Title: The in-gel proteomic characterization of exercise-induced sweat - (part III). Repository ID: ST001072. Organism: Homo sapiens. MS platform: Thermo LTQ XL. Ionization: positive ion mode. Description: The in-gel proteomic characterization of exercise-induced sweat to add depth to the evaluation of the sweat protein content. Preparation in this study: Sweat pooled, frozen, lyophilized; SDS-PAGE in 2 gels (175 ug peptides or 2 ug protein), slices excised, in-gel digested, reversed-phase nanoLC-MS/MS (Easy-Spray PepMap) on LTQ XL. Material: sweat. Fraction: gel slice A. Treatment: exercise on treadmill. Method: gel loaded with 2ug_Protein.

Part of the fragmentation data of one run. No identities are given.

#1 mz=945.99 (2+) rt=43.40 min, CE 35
1407.89[471] 1406.84[999] 1196.91[170] 1049.76[242] 937.11[197] 931.84[89] 928.91[340] 927.93[154] 920.61[153] 792.48[103] 704.58[139] 703.89[235] 516.37[243] 467.35[115]

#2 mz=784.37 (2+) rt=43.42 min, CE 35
1234.63[284] 1122.66[313] 1121.60[999] 1064.65[247] 977.49[339] 851.48[343] 833.38[252] 830.52[392] 720.08[242] 717.46[710] 691.64[322] 572.39[660] 554.42[264] 425.26[241]

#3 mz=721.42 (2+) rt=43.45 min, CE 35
1309.59[214] 1265.52[163] 1259.55[190] 898.18[167] 870.80[173] 703.65[287] 702.97[999] 701.23[204] 684.95[239] 677.29[198] 675.05[331] 669.03[168] 657.60[200] 606.68[320]

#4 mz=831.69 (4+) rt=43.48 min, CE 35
1058.14[336] 1009.01[482] 1001.91[999] 882.25[412] 818.65[985] 817.97[629] 816.91[317] 816.10[484] 814.07[350] 780.30[678] 760.38[542] 759.58[526] 758.49[879] 379.85[345]

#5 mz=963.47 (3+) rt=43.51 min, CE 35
1419.67[247] 1418.64[450] 1358.50[209] 1204.27[999] 1203.59[210] 1178.47[295] 1152.04[267] 1122.08[196] 1108.87[198] 946.27[282] 903.44[238] 736.22[599] 727.52[200] 534.25[310]

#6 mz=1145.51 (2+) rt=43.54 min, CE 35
1814.09[59] 1813.42[67] 1326.49[993] 1309.52[135] 1308.49[284] 1278.62[55] 1213.19[54] 1130.15[53] 1128.23[138] 1127.58[146] 1125.39[53] 1107.73[58] 1012.54[73] 964.41[999]

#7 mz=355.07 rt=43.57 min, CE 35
339.13[46] 337.04[45] 284.94[143] 267.02[999]

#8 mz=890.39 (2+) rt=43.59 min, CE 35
1010.17[337] 1003.38[326] 875.89[296] 873.60[659] 872.60[999] 871.71[724] 859.44[665] 855.22[256] 850.16[307] 846.17[232] 802.79[274] 777.73[376] 776.96[318] 690.54[503]

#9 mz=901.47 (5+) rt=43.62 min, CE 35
1144.26[221] 1138.46[148] 1110.65[188] 1090.20[999] 1061.95[293] 1033.66[178] 1001.11[112] 961.59[187] 882.08[233] 879.59[181] 878.02[105] 875.28[153] 858.39[305] 854.05[172]

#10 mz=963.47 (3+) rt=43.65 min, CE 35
1419.61[218] 1418.62[352] 1358.41[187] 1204.11[999] 1178.40[236] 1152.07[375] 1147.58[161] 1122.28[363] 946.73[190] 946.02[154] 903.35[235] 736.22[546] 727.85[146] 534.26[375]

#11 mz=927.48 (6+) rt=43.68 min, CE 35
1201.45[999] 1157.86[828] 1144.55[832] 1111.06[501] 1008.62[691] 957.56[487] 916.22[503] 910.08[678] 909.10[653] 904.07[916] 883.10[456] 882.01[486] 780.12[477] 758.51[619]

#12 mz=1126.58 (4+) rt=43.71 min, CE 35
1356.84[495] 1343.99[560] 1343.34[466] 1334.53[511] 1318.84[407] 1297.19[680] 1296.55[443] 1281.17[999] 1275.16[403] 1242.56[364] 1220.10[361] 1209.99[510] 1110.48[395] 910.23[490]

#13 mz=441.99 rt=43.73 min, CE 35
424.16[164] 423.18[185] 422.37[32] 399.85[31] 394.96[46] 383.06[36] 381.98[80] 318.03[71] 298.01[70] 266.05[999] 264.90[377] 232.03[652] 199.94[31] 156.12[41]

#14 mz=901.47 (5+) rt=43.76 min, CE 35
1144.30[224] 1138.36[241] 1110.29[194] 1090.24[999] 1061.85[274] 1057.71[143] 1033.72[184] 968.43[134] 961.54[242] 882.36[325] 877.88[134] 875.24[235] 858.48[409] 854.15[266]

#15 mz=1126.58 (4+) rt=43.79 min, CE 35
1343.93[609] 1334.52[999] 1318.90[681] 1296.79[937] 1290.98[416] 1280.95[819] 1275.34[575] 1242.85[797] 1220.50[464] 1209.72[586] 1182.07[428] 1110.28[593] 1053.68[418] 1052.36[882]

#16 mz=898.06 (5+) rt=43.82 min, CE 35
1138.51[509] 1132.67[329] 1105.09[526] 1086.57[771] 1085.90[999] 1057.76[497] 1029.68[309] 961.34[566] 880.31[499] 878.20[800] 875.46[434] 854.26[414] 849.82[401] 777.50[503]

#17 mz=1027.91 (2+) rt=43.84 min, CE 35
988.20[999]

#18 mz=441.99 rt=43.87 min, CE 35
424.07[230] 423.10[213] 413.23[52] 400.98[37] 382.99[49] 381.96[73] 318.18[51] 298.05[117] 266.02[999] 264.92[341] 263.87[47] 231.93[624] 200.06[49] 155.92[68]

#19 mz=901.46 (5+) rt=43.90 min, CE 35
1144.25[159] 1138.60[130] 1110.77[113] 1110.08[106] 1090.23[999] 1062.02[246] 1033.63[190] 1029.24[98] 1000.90[177] 961.60[176] 882.12[282] 875.24[160] 858.41[226] 853.98[173]

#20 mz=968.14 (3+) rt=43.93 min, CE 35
1313.53[999] 1304.91[41] 1270.32[583] 1269.70[770] 1261.06[87] 1139.88[71] 950.89[61] 876.04[187] 870.11[93] 860.58[48] 847.11[75] 745.60[50] 632.35[43] 365.23[36]

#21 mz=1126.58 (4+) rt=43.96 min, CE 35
1378.29[552] 1357.45[461] 1356.75[510] 1343.65[796] 1334.80[674] 1319.15[579] 1296.71[883] 1291.20[650] 1281.00[999] 1243.40[499] 1111.14[663] 1053.35[496] 1052.37[727] 910.29[642]

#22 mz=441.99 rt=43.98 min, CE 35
424.18[307] 423.33[271] 422.55[108] 413.11[76] 405.05[73] 394.95[60] 383.23[60] 381.68[113] 317.97[72] 297.92[90] 266.03[999] 264.94[266] 232.05[699] 155.95[69]

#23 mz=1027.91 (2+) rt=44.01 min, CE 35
1010.51[31] 988.17[999]

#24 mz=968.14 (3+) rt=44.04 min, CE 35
1313.50[727] 1304.57[47] 1269.98[999] 1261.02[45] 1139.90[56] 1058.38[38] 950.84[50] 875.98[122] 870.08[74] 860.51[42] 847.14[50] 745.45[35]

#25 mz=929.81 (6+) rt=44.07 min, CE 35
1205.40[948] 1200.91[835] 1183.62[443] 1144.23[542] 1133.48[561] 1110.61[319] 961.04[519] 960.37[348] 907.16[743] 903.52[656] 882.42[380] 858.75[518] 854.12[461] 758.49[999]

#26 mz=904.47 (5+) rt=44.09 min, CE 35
1144.31[424] 1138.65[385] 1110.66[389] 1094.24[274] 1090.40[999] 1062.17[253] 1033.80[253] 975.56[480] 886.49[351] 882.22[415] 875.42[320] 871.09[222] 858.64[660] 854.05[491]

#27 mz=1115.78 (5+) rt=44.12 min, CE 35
1445.63[220] 1343.57[232] 1285.75[239] 1257.31[290] 1229.37[290] 1228.73[217] 1224.54[182] 1175.51[179] 1103.49[999] 1102.88[258] 1100.21[359] 1099.38[639] 1056.36[269] 964.40[261]

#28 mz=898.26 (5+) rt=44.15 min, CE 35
1139.08[370] 1133.36[397] 1086.88[425] 1086.07[999] 1057.89[654] 1000.44[365] 968.64[445] 961.69[624] 880.77[722] 880.08[409] 878.15[618] 876.20[378] 854.17[395] 777.41[619]

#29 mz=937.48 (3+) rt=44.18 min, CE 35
1739.17[390] 1227.02[591] 1226.41[491] 1097.48[185] 1072.65[999] 1024.78[185] 920.67[251] 919.65[292] 918.77[203] 870.00[938] 861.83[170] 861.02[462] 820.24[169] 763.45[248]

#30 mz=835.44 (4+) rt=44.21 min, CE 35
1291.53[266] 1045.52[244] 1008.86[741] 951.30[259] 932.63[266] 822.18[770] 817.54[395] 802.92[318] 797.32[235] 780.72[246] 779.98[376] 765.49[999] 759.47[470] 758.50[638]

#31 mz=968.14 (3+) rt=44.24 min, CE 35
1313.50[767] 1305.00[47] 1269.98[999] 1260.96[42] 1139.97[47] 1058.74[41] 1058.05[58] 1037.20[45] 951.01[111] 950.15[47] 948.90[40] 911.12[41] 875.99[124] 870.15[90]

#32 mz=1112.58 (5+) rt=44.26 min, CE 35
1344.34[248] 1282.09[391] 1253.40[382] 1225.76[229] 1224.97[748] 1196.79[288] 1171.83[308] 1100.19[999] 1097.00[462] 1095.94[228] 1053.31[293] 1049.81[228] 959.43[334] 951.92[282]

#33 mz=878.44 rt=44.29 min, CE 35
861.52[999] 860.50[663] 859.45[144] 856.61[116] 850.58[593] 849.81[110] 843.29[193] 833.48[208] 779.55[122] 765.53[465] 763.70[117] 761.60[100] 692.42[90] 650.28[95]

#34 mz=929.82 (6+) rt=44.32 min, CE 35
1205.18[429] 1200.77[379] 1144.15[340] 1138.23[516] 1133.36[368] 960.63[313] 908.61[372] 907.65[450] 906.86[999] 903.48[537] 896.33[319] 882.13[344] 858.51[340] 758.53[502]

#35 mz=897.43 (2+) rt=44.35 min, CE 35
1519.80[398] 1158.45[360] 1049.54[258] 1044.48[150] 1032.59[142] 936.44[169] 880.07[144] 878.42[154] 858.40[249] 831.41[999] 822.64[229] 795.97[286] 751.37[214] 745.34[276]

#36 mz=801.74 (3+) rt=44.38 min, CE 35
1115.65[696] 1115.04[999] 1106.88[112] 1041.55[267] 968.19[679] 939.49[299] 903.98[243] 895.30[109] 790.14[123] 783.55[123] 724.05[310] 597.45[214] 547.84[229] 469.29[331]

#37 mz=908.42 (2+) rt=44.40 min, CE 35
1541.74[280] 1180.64[448] 1138.81[377] 1111.12[293] 1098.18[359] 1095.30[299] 1066.57[518] 891.36[959] 859.21[384] 842.61[999] 834.01[590] 807.18[422] 798.27[313] 762.76[326]

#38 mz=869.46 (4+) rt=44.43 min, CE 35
1054.60[999] 1053.91[195] 1016.90[659] 1016.18[180] 979.10[847] 978.46[124] 973.27[272] 936.25[472] 930.42[146] 893.59[199] 849.63[159] 790.85[193] 773.30[290] 719.16[218]

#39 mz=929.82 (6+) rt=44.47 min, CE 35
1205.41[890] 1201.09[407] 1183.44[359] 1161.69[505] 1144.32[508] 1138.12[399] 1133.66[541] 960.72[637] 907.03[999] 903.43[549] 900.07[340] 882.22[470] 858.53[513] 758.44[729]

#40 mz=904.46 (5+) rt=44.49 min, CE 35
1144.52[813] 1138.53[614] 1110.80[324] 1090.69[999] 1062.00[289] 1001.26[229] 975.59[640] 968.58[298] 882.39[765] 878.09[269] 875.48[446] 860.41[215] 858.71[589] 854.20[370]

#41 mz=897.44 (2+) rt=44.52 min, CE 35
1519.90[434] 1158.66[328] 1049.57[325] 1032.20[206] 936.37[200] 879.96[297] 879.18[376] 878.57[352] 877.74[223] 858.50[414] 831.25[999] 822.38[321] 795.95[492] 760.50[223]

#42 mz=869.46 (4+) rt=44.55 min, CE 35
1054.90[505] 1054.25[645] 1016.75[999] 979.38[334] 978.72[606] 973.39[367] 936.29[541] 893.61[169] 853.62[202] 844.33[175] 791.09[276] 773.84[330] 773.24[287] 719.14[184]

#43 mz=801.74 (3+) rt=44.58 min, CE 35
1115.14[999] 1106.09[225] 1041.73[204] 968.14[378] 922.63[199] 904.10[268] 894.09[217] 783.95[552] 783.30[285] 781.08[253] 777.91[230] 687.67[266] 670.50[230] 469.35[224]

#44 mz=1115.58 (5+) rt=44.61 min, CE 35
1343.95[221] 1286.06[162] 1257.20[239] 1229.38[294] 1213.01[271] 1200.12[170] 1175.39[180] 1103.49[999] 1102.85[234] 1099.66[662] 1098.91[190] 1056.33[314] 964.19[156] 844.91[183]

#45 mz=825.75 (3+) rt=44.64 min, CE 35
1138.75[533] 1138.05[883] 1116.82[475] 1064.94[999] 1014.30[424] 956.88[453] 900.20[457] 813.66[139] 808.58[257] 807.63[244] 799.84[146] 759.29[688] 753.28[390] 677.32[145]

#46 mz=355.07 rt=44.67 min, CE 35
339.04[41] 337.08[43] 285.00[128] 267.00[999]

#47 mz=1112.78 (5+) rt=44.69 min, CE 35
1437.97[256] 1343.94[202] 1282.28[329] 1253.41[508] 1225.09[999] 1220.51[218] 1201.92[321] 1196.51[385] 1171.58[388] 1053.10[326] 1045.74[225] 959.49[281] 958.77[278] 951.87[205]

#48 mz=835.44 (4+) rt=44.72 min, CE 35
1204.15[239] 1009.30[421] 1008.66[485] 932.61[323] 882.09[244] 855.08[390] 822.11[929] 817.64[333] 803.23[613] 780.03[311] 765.44[999] 759.56[352] 758.57[632] 380.09[251]

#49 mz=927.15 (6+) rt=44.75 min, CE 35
1201.25[999] 1179.57[359] 1157.72[393] 1144.31[546] 1138.32[456] 1129.61[602] 972.80[431] 968.35[477] 903.88[798] 900.32[598] 882.17[365] 858.43[537] 780.29[352] 758.46[375]

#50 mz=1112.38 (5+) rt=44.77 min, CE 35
1437.64[454] 1343.58[400] 1281.94[419] 1253.31[515] 1225.14[999] 1220.97[254] 1201.81[391] 1196.31[485] 1171.83[271] 1053.15[501] 958.94[476] 953.43[289] 951.44[254] 932.58[285]

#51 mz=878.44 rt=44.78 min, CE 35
861.48[973] 860.41[999] 850.43[692] 843.47[164] 833.51[167] 779.43[125] 765.53[419] 764.92[212] 763.41[91] 761.49[96] 692.50[93] 664.38[129] 650.38[85] 551.37[105]

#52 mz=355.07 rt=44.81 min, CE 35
338.98[41] 337.04[47] 284.90[155] 267.01[999]

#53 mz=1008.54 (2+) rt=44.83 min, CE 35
1202.81[226] 1201.77[469] 1084.65[180] 1046.72[138] 1045.72[506] 991.81[153] 991.01[168] 971.59[325] 951.43[999] 933.60[145] 932.53[453] 845.50[199] 836.84[826] 758.49[229]

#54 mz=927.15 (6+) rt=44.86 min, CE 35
1201.17[482] 1196.59[272] 1157.73[378] 1144.31[418] 1129.62[542] 1008.83[259] 972.74[291] 968.36[424] 903.89[999] 900.25[365] 882.14[375] 858.53[414] 780.21[312] 758.53[252]

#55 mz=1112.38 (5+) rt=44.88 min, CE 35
1437.69[380] 1343.79[237] 1281.99[379] 1253.06[272] 1225.08[999] 1220.84[299] 1201.80[431] 1196.63[421] 1171.59[437] 1053.24[466] 1045.70[233] 959.16[575] 951.48[255] 932.63[253]

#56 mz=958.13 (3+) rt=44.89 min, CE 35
1331.76[999] 1250.15[564] 1172.81[493] 1159.08[639] 1158.16[633] 1130.63[543] 1093.21[426] 1008.69[421] 946.95[613] 941.06[711] 940.21[990] 909.47[420] 903.55[639] 735.90[635]

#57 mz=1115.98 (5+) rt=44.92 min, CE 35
1343.62[270] 1285.97[199] 1257.77[277] 1229.10[361] 1209.48[320] 1201.88[143] 1200.86[154] 1178.01[182] 1175.83[246] 1103.53[999] 1099.70[615] 1056.74[204] 1053.99[239] 964.64[235]

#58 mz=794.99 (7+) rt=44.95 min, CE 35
1144.73[439] 1138.59[420] 957.70[688] 903.88[999] 881.91[617] 878.53[521] 858.52[611] 780.66[506] 780.02[718] 777.76[570] 771.91[440] 758.52[821] 753.58[421] 714.49[556]

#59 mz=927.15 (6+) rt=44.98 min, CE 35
1296.73[315] 1201.17[518] 1157.66[342] 1144.32[490] 1129.67[414] 1110.70[308] 968.28[340] 911.12[322] 904.02[999] 900.45[497] 882.31[355] 858.59[618] 854.09[322] 780.18[392]

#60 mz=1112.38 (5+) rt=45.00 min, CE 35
1437.63[537] 1343.57[418] 1281.80[576] 1253.06[378] 1225.12[999] 1220.43[317] 1201.65[444] 1196.41[814] 1171.80[380] 1053.54[513] 1052.81[308] 959.18[411] 951.39[368] 932.60[279]

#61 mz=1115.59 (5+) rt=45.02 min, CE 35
1343.60[219] 1285.87[207] 1257.43[174] 1229.10[493] 1213.02[178] 1209.48[251] 1200.40[224] 1184.17[184] 1177.46[200] 1175.46[187] 1103.39[999] 1100.27[356] 1099.57[532] 964.67[214]

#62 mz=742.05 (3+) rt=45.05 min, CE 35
1077.23[87] 1019.71[379] 963.17[763] 899.26[231] 898.51[999] 833.01[256] 824.47[82] 769.12[162] 724.51[67] 723.48[129] 721.97[72] 712.37[154] 680.08[437] 411.25[60]

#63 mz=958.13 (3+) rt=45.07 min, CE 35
1403.60[225] 1402.59[640] 1349.73[223] 1331.47[197] 1284.27[383] 1170.19[399] 1114.45[270] 1113.57[258] 940.23[429] 927.06[409] 886.29[218] 771.72[316] 736.09[999] 534.54[318]

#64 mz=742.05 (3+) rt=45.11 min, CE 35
1020.57[78] 1019.79[511] 964.29[114] 963.32[852] 899.16[575] 898.53[999] 833.32[531] 769.27[169] 724.51[133] 723.60[157] 721.99[92] 712.48[182] 680.30[761] 429.03[80]

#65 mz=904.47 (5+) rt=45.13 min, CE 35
1144.37[709] 1139.19[266] 1138.34[596] 1110.52[345] 1094.16[435] 1090.66[999] 1062.03[363] 975.56[376] 968.50[288] 886.76[291] 882.25[569] 875.58[500] 858.59[844] 854.04[326]

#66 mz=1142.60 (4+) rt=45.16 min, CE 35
1440.36[257] 1438.19[999] 1437.12[618] 1430.97[309] 1288.87[295] 1265.28[239] 1213.19[553] 1202.46[242] 1201.47[410] 1127.02[302] 1122.83[239] 1045.61[423] 958.82[355] 932.47[348]

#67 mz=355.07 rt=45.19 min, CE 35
339.16[43] 337.10[41] 284.81[129] 267.00[999]

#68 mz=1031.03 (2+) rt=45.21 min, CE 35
1715.97[217] 1714.81[246] 1327.51[454] 1323.74[281] 1224.77[571] 1095.79[328] 1013.92[438] 1012.93[535] 990.49[280] 982.69[494] 881.62[583] 858.16[656] 735.57[205] 734.58[999]

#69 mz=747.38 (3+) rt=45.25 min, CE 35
1027.58[164] 971.23[618] 962.64[90] 961.99[82] 906.71[999] 833.16[227] 824.31[82] 768.98[81] 735.75[151] 726.28[78] 723.70[78] 712.60[214] 685.54[818] 647.79[95]

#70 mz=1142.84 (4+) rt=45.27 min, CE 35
1440.82[287] 1438.94[491] 1438.06[999] 1437.15[565] 1429.73[264] 1289.24[285] 1236.40[307] 1201.86[601] 1127.28[372] 1110.75[284] 1045.71[352] 932.66[252] 839.19[278] 758.54[286]

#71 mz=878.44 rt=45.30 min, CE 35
861.47[999] 860.53[718] 859.87[224] 850.43[634] 843.47[130] 833.31[170] 779.40[91] 765.33[566] 761.31[151] 749.46[91] 664.47[101] 650.33[77] 579.31[85] 551.39[116]

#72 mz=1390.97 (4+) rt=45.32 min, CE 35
1632.69[542] 1594.33[771] 1562.25[489] 1561.39[675] 1557.00[410] 1518.38[465] 1481.04[510] 1480.33[480] 1437.68[578] 1343.85[999] 1316.26[810] 1311.80[412] 1202.57[388] 1201.52[789]

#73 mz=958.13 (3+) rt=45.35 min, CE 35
1470.74[339] 1402.63[641] 1350.15[396] 1331.62[352] 1284.32[409] 1169.92[461] 1113.63[396] 1104.87[342] 940.61[794] 939.55[535] 936.29[341] 735.92[999] 647.50[372] 534.34[423]

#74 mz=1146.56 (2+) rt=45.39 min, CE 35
1779.80[236] 1589.70[550] 1588.65[999] 1501.76[582] 1414.72[512] 1268.65[250] 1267.65[764] 1131.26[284] 1129.26[310] 1107.70[278] 907.58[610] 808.51[605] 594.40[333] 495.30[444]

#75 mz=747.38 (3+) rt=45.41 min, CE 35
1028.06[260] 971.79[423] 971.03[397] 962.35[161] 907.21[629] 906.53[719] 833.22[309] 824.44[91] 769.05[121] 735.64[110] 726.42[95] 712.66[304] 685.68[999] 648.03[103]

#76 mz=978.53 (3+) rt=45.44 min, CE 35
1394.39[184] 1385.52[177] 1344.88[146] 1294.41[999] 1285.09[189] 1237.98[209] 964.30[132] 961.34[309] 957.77[168] 950.47[152] 915.82[158] 914.69[180] 897.44[164] 850.50[353]

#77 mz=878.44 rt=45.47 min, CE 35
861.43[999] 860.45[893] 859.69[121] 850.47[808] 843.34[176] 833.54[208] 779.41[151] 765.45[453] 764.83[106] 761.29[100] 692.57[80] 664.36[106] 650.43[98] 551.38[115]

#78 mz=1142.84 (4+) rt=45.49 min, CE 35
1438.46[999] 1437.62[888] 1259.19[381] 1251.26[334] 1201.93[870] 1201.29[703] 1110.96[438] 1084.63[718] 1045.74[398] 959.01[373] 951.67[319] 951.06[360] 932.55[450] 758.52[387]

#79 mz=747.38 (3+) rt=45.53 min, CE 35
1027.54[187] 971.23[513] 962.15[120] 906.60[999] 833.05[180] 769.10[218] 738.20[87] 735.65[125] 729.43[117] 726.35[86] 723.69[78] 712.43[157] 710.95[72] 685.47[861]

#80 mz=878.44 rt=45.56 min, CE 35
861.51[999] 860.43[915] 850.51[599] 843.42[211] 833.49[170] 832.59[73] 779.45[125] 765.43[487] 763.67[87] 761.45[94] 692.32[99] 666.43[72] 664.34[123] 551.41[118]

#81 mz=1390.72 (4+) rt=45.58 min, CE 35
1632.89[193] 1595.04[177] 1594.23[171] 1580.62[220] 1579.89[186] 1555.92[214] 1517.94[171] 1480.88[284] 1438.51[206] 1343.59[269] 1316.30[210] 1202.33[224] 1201.52[999] 1045.75[204]

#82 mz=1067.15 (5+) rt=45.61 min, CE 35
1335.11[268] 1334.26[999] 1297.22[347] 1296.57[236] 1182.39[600] 1048.83[235] 1036.85[209] 1033.99[917] 1029.65[214] 1001.47[265] 1000.80[278] 996.72[206] 972.86[303] 968.40[226]

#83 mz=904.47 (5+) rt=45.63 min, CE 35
1144.51[942] 1138.57[684] 1094.42[999] 1090.77[871] 1090.05[346] 1065.98[269] 1062.22[509] 1034.31[262] 975.61[557] 887.05[412] 882.33[885] 875.61[517] 858.85[913] 854.23[550]

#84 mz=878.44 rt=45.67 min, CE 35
861.46[999] 860.48[748] 859.58[116] 850.51[547] 849.75[100] 843.40[165] 833.57[181] 779.37[123] 765.54[380] 764.93[134] 761.52[141] 664.35[125] 650.42[82] 551.35[98]

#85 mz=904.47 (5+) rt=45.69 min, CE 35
1144.39[476] 1138.43[490] 1110.77[487] 1090.97[210] 1090.24[999] 1062.23[396] 1033.99[235] 975.59[442] 968.52[350] 886.56[268] 882.24[492] 875.48[201] 858.56[609] 853.98[329]

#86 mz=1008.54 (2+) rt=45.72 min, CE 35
1314.89[204] 1202.84[330] 1201.78[469] 1084.55[231] 1046.65[200] 1045.68[504] 990.84[188] 972.62[212] 971.44[470] 952.24[185] 951.45[957] 932.52[639] 845.52[212] 836.87[999]

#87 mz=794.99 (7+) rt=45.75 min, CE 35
968.50[999] 903.89[653] 881.91[500] 877.92[691] 859.18[501] 858.39[522] 782.51[803] 780.90[751] 779.73[823] 777.64[507] 776.99[864] 774.93[674] 771.33[832] 758.67[696]

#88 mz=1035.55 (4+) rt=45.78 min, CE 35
1517.89[999] 1516.77[558] 1437.93[474] 1247.77[497] 1201.81[977] 1116.09[635] 1112.09[447] 1020.94[483] 1009.38[434] 959.22[950] 953.59[440] 951.54[532] 932.54[458] 758.50[422]

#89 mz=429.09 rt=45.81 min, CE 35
411.22[87] 410.39[57] 358.56[90] 341.14[999] 318.98[41]

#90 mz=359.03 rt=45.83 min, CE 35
343.00[33] 342.09[48] 340.99[999] 337.95[46] 326.97[87] 323.04[46] 313.20[41] 288.09[34] 287.06[45] 271.06[91] 269.98[225] 269.08[222] 268.08[59] 212.03[55]

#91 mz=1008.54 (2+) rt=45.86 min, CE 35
1202.84[232] 1201.72[392] 1084.57[205] 1046.66[250] 1045.66[487] 992.17[229] 991.22[290] 986.95[190] 971.62[362] 951.41[999] 932.59[495] 845.41[209] 836.81[863] 758.44[204]
